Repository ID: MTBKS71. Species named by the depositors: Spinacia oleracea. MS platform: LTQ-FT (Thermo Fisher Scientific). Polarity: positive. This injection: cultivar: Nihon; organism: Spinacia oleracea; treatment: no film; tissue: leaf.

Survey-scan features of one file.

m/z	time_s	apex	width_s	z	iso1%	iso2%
921.428	881	8.0e3	17	-	-	-
394.908	883	9.5e3	15	-	-	-
425.285	883	8.8e3	21	-	-	-
405.207	883	7.3e3	132	-	-	-
394.921	887	8.1e3	9	-	-	-
394.201	887	7.2e3	8	-	-	-
402.197	889	1.2e4	7	-	-	-
789.848	889	8.7e3	16	-	-	-
385.171	889	7.6e3	7	-	-	-
460.752	889	7.2e3	13	-	-	-
441.181	890	2.3e4	7	2	33	-
582.276	890	1.5e4	7	-	-	-
614.322	890	1.5e4	16	-	-	-
789.834	890	1.3e4	9	-	-	-
1298.803	890	1.2e4	7	1	82	-
552.890	890	1.2e4	16	-	-	-
502.630	890	1.0e4	13	-	-	-
394.926	890	9.5e3	11	-	-	-
425.304	890	8.7e3	13	-	-	-
460.746	890	8.5e3	9	-	-	-
691.109	892	1.6e4	18	-	-	-
236.184	894	1.4e4	7	-	-	-
1139.656	894	1.3e4	296	1	66	-
589.238	894	1.3e4	7	-	-	-
309.998	894	9.0e3	20	-	-	-
789.823	895	1.1e4	14	-	-	-
502.622	895	8.2e3	24	-	-	-
566.155	897	2.1e4	9	1	30	-
614.313	897	1.5e4	24	-	-	-
552.881	897	1.3e4	14	-	-	-
394.917	897	9.8e3	11	-	-	-
460.737	897	8.9e3	13	-	-	-
425.296	897	8.3e3	11	-	-	-
1382.149	897	8.1e3	7	-	-	-
359.155	901	2.6e4	6	-	-	-
373.171	905	2.0e4	7	-	-	-
552.850	905	9.6e3	14	-	-	-
394.901	907	1.0e4	11	-	-	-
425.277	907	9.2e3	11	-	-	-
502.599	907	8.7e3	13	-	-	-
460.715	907	8.0e3	21	-	-	-
691.075	908	2.8e4	10	-	-	-
614.291	908	2.7e4	10	-	-	-
789.796	908	2.1e4	12	-	-	-
1105.689	908	1.7e4	14	-	-	-
921.417	908	1.6e4	19	-	-	-
1382.101	908	1.5e4	16	-	-	-
691.089	910	1.9e4	9	-	-	-
614.303	910	1.8e4	7	-	-	-
789.813	910	1.6e4	10	-	-	-
552.871	910	1.5e4	12	-	-	-
394.906	910	1.5e4	12	-	-	-
1266.777	910	1.4e4	7	1	87	-
425.283	910	1.2e4	12	-	-	-
460.721	910	1.1e4	17	-	-	-
394.911	910	9.9e3	10	-	-	-
368.582	910	9.4e3	10	-	-	-
460.727	910	9.1e3	12	-	-	-
425.289	910	8.8e3	10	-	-	-
502.610	910	8.5e3	14	-	-	-
1105.710	912	1.4e4	10	-	-	-
414.285	912	7.7e3	8	-	-	-
691.064	915	1.6e4	14	-	-	-
614.280	915	1.4e4	7	-	-	-
552.857	915	1.2e4	19	-	-	-
651.853	919	1.7e4	9	-	-	-
921.451	919	9.2e3	15	-	-	-
502.623	919	8.1e3	19	-	-	-
691.096	920	1.3e4	19	-	-	-
614.310	920	1.3e4	20	-	-	-
552.886	920	1.0e4	20	-	-	-
394.917	920	7.7e3	11	-	-	-
425.294	920	7.3e3	11	-	-	-
384.115	924	2.2e4	7	-	-	-
717.621	924	2.0e4	7	3	109	-
236.184	924	1.2e4	11	-	-	-
614.326	928	1.1e4	11	-	-	-
691.114	928	1.0e4	11	-	-	-
355.150	928	9.7e3	8	-	-	-
460.721	934	8.8e3	13	-	-	-
921.428	934	7.5e3	26	-	-	-
637.646	935	2.2e4	6	-	-	-
691.072	935	1.6e4	11	-	-	-
552.861	935	1.3e4	17	-	-	-
456.163	935	1.2e4	7	-	-	-
394.905	935	1.0e4	11	-	-	-
502.602	935	9.5e3	17	-	-	-
425.282	935	9.0e3	13	-	-	-
636.845	937	2.6e4	11	-	-	-
637.446	937	2.3e4	7	-	-	-
789.796	937	1.1e4	13	-	-	-
308.001	937	8.4e3	24	-	-	-
921.416	937	7.5e3	13	-	-	-
540.948	939	2.4e4	33	-	-	-
303.794	939	7.6e3	7	3	43	-
551.353	941	1.2e4	129	-	-	-
313.472	941	1.1e4	6	-	-	-
1382.116	941	8.1e3	24	-	-	-
249.206	941	7.5e3	26	-	-	-
614.300	945	1.7e4	11	-	-	-
236.184	945	1.5e4	18	-	-	-
502.616	945	1.0e4	31	-	-	-
394.914	945	1.0e4	20	-	-	-
460.730	945	9.6e3	30	-	-	-
516.231	945	7.4e3	13	-	-	-
313.138	947	2.5e4	13	-	-	-
691.118	948	1.2e4	9	-	-	-
614.329	948	1.1e4	15	-	-	-
541.282	948	1.1e4	37	-	-	-
789.850	948	9.5e3	18	-	-	-
729.210	950	2.0e4	9	1	24	-
612.230	950	1.4e4	6	-	-	-
746.236	950	1.3e4	9	-	-	-
711.199	950	1.1e4	9	-	-	-
448.189	952	1.4e4	7	-	-	-
316.085	952	7.7e3	7	-	-	-
308.001	954	8.2e3	17	-	-	-
789.829	958	1.0e4	24	-	-	-
552.885	959	1.1e4	17	-	-	-
394.920	959	8.5e3	15	-	-	-
921.455	959	7.7e3	28	-	-	-
394.907	963	8.8e3	22	-	-	-
425.288	963	8.8e3	6	-	-	-
460.727	963	8.1e3	9	-	-	-
502.609	963	7.9e3	17	-	-	-
309.998	965	7.8e3	15	-	-	-
768.307	967	1.5e4	8	2	93	-
691.128	969	1.3e4	9	-	-	-
552.907	969	1.2e4	8	-	-	-
460.756	969	9.1e3	8	-	-	-
502.643	969	9.0e3	11	-	-	-
612.230	969	8.1e3	8	-	-	-
434.725	971	2.5e4	9	2	35	-
552.859	971	1.2e4	19	-	-	-
1382.091	971	9.1e3	19	-	-	-
425.280	971	8.7e3	19	-	-	-
561.695	973	9.0e3	7	-	-	-
502.601	973	8.8e3	7	-	-	-
460.091	974	2.0e4	9	-	-	-
425.290	974	8.7e3	28	-	-	-
521.874	974	7.9e3	9	-	-	-
522.075	974	7.3e3	7	-	-	-
614.275	976	1.0e4	19	-	-	-
614.302	978	1.5e4	15	-	-	-
691.091	978	1.5e4	21	-	-	-
789.810	978	1.3e4	21	-	-	-
1105.719	978	1.1e4	13	-	-	-
921.441	978	9.3e3	11	-	-	-
1382.134	978	8.8e3	32	-	-	-
499.266	980	2.1e4	9	-	-	-
499.065	980	2.0e4	9	-	-	-
691.102	980	1.5e4	6	-	-	-
499.467	980	1.3e4	9	-	-	-
281.160	980	1.2e4	9	-	-	-
309.998	980	9.0e3	22	-	-	-
552.875	982	1.2e4	26	-	-	-
623.831	982	8.4e3	11	2	42	-
499.667	982	8.2e3	13	-	-	-
812.422	982	7.0e3	21	-	-	-
350.117	984	1.9e4	112	-	-	-
541.485	984	1.3e4	9	-	-	-
575.305	984	1.1e4	7	-	-	-
541.686	984	1.0e4	9	-	-	-
502.622	987	8.4e3	22	-	-	-
394.918	987	7.9e3	22	-	-	-
812.419	989	1.0e4	169	-	-	-
518.476	989	9.0e3	7	-	-	-
518.677	991	1.4e4	7	-	-	-
614.315	991	1.4e4	21	-	-	-
518.878	991	1.2e4	7	-	-	-
691.115	993	1.4e4	21	-	-	-
552.889	993	1.2e4	24	-	-	-
394.165	993	8.8e3	8	-	-	-
1382.171	993	8.3e3	30	-	-	-
921.482	993	8.1e3	21	-	-	-
502.637	993	7.4e3	29	-	-	-
552.899	995	1.0e4	8	-	-	-
717.503	997	2.0e4	8	-	-	-
691.106	997	1.5e4	21	-	-	-
717.253	997	1.5e4	8	2	99	-
394.920	997	9.1e3	50	-	-	-
638.815	999	1.4e4	7	-	-	-
789.828	999	1.2e4	17	-	-	-
394.923	999	1.1e4	11	-	-	-
502.627	999	9.0e3	40	-	-	-
425.301	999	8.1e3	17	-	-	-
460.743	999	7.9e3	28	-	-	-
266.233	999	7.7e3	35	-	-	-
691.139	1001	1.1e4	17	-	-	-
614.349	1001	1.1e4	9	-	-	-
789.869	1001	8.9e3	11	-	-	-
552.917	1001	8.5e3	8	-	-	-
614.335	1002	1.3e4	19	-	-	-
691.126	1002	1.3e4	9	-	-	-
541.282	1006	1.2e4	43	-	-	-
789.836	1006	1.1e4	11	-	-	-
903.233	1008	2.0e4	11	1	38	-
614.323	1008	1.2e4	13	-	-	-
342.176	1008	1.2e4	7	-	-	-
552.891	1008	1.0e4	9	-	-	-
